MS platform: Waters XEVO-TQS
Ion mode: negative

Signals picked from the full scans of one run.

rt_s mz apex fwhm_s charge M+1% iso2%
1432 351.336 3.7e6 21 - - -
1432 95.128 3.3e6 42 - - -
1434 312.030 4.2e6 132 - - -
1434 284.310 4.2e6 32 - - -
1434 336.612 4.1e6 79 - - -
1434 420.919 3.5e6 40 - - -
1434 196.476 3.1e6 21 - - -
1437 279.125 4.0e6 21 - - -
1437 339.941 3.8e6 84 - - -
1437 198.717 3.5e6 24 - - -
1437 239.113 3.5e6 76 - - -
1437 253.005 3.1e6 21 - - -
1437 456.639 2.6e6 21 - - -
1440 227.206 4.8e6 84 - - -
1440 294.809 3.6e6 21 - - -
1440 269.394 3.3e6 37 - - -
1442 227.014 4.3e6 40 - - -
1442 185.080 3.6e6 47 - - -
1442 200.894 3.0e6 24 - - -
1445 143.082 4.7e6 21 - - -
1445 284.054 4.7e6 66 - - -
1445 268.114 4.7e6 16 - - -
1445 134.183 4.6e6 32 - - -
1445 352.744 4.4e6 24 - - -
1445 265.425 3.4e6 21 - - -
1445 239.241 2.9e6 26 - - -
1445 277.012 2.6e6 32 - - -
1448 314.718 4.5e6 50 - - -
1448 283.990 3.6e6 45 - - -
1448 227.398 3.4e6 21 - - -
1450 225.093 3.7e6 47 - - -
1453 352.936 4.0e6 126 - - -
1453 242.250 3.9e6 47 - - -
1453 339.813 3.3e6 29 - - -
1456 309.533 4.3e6 40 - - -
1456 241.866 4.0e6 32 - - -
1456 156.591 3.6e6 26 - - -
1456 420.727 3.5e6 32 - - -
1456 184.952 3.5e6 32 - - -
1458 227.334 4.0e6 26 - - -
1458 241.802 2.9e6 26 - - -
1461 114.784 4.6e6 42 - - -
1461 232.391 4.3e6 26 - - -
1461 238.921 4.0e6 82 - - -
1461 221.252 4.0e6 37 - - -
1461 339.749 3.2e6 21 - - -
1463 268.754 3.8e6 34 - - -
1466 143.146 3.8e6 47 - - -
1466 143.018 3.3e6 29 - - -
1466 225.157 2.6e6 13 - - -
1469 374.701 2.9e6 13 - - -
1471 284.054 3.8e6 24 - - -
1471 241.546 3.4e6 26 - - -
1471 306.908 3.2e6 29 - - -
1471 426.681 3.2e6 26 - - -
1471 327.202 3.1e6 21 - - -
1474 284.310 2.9e6 18 - - -
1477 351.080 4.4e6 16 - - -
1477 185.144 4.1e6 45 - - -
1477 353.000 4.0e6 76 - - -
1479 314.975 4.0e6 66 - - -
1479 350.888 3.2e6 16 - - -
1479 217.411 3.0e6 21 - - -
1482 353.128 3.9e6 58 - - -
1482 178.614 3.8e6 21 - - -
1482 257.807 3.6e6 24 - - -
1482 313.118 2.9e6 16 - - -
1484 241.802 3.7e6 16 - - -
1487 278.805 3.2e6 24 - - -
1490 224.837 3.7e6 29 - - -
1490 283.862 3.6e6 18 - - -
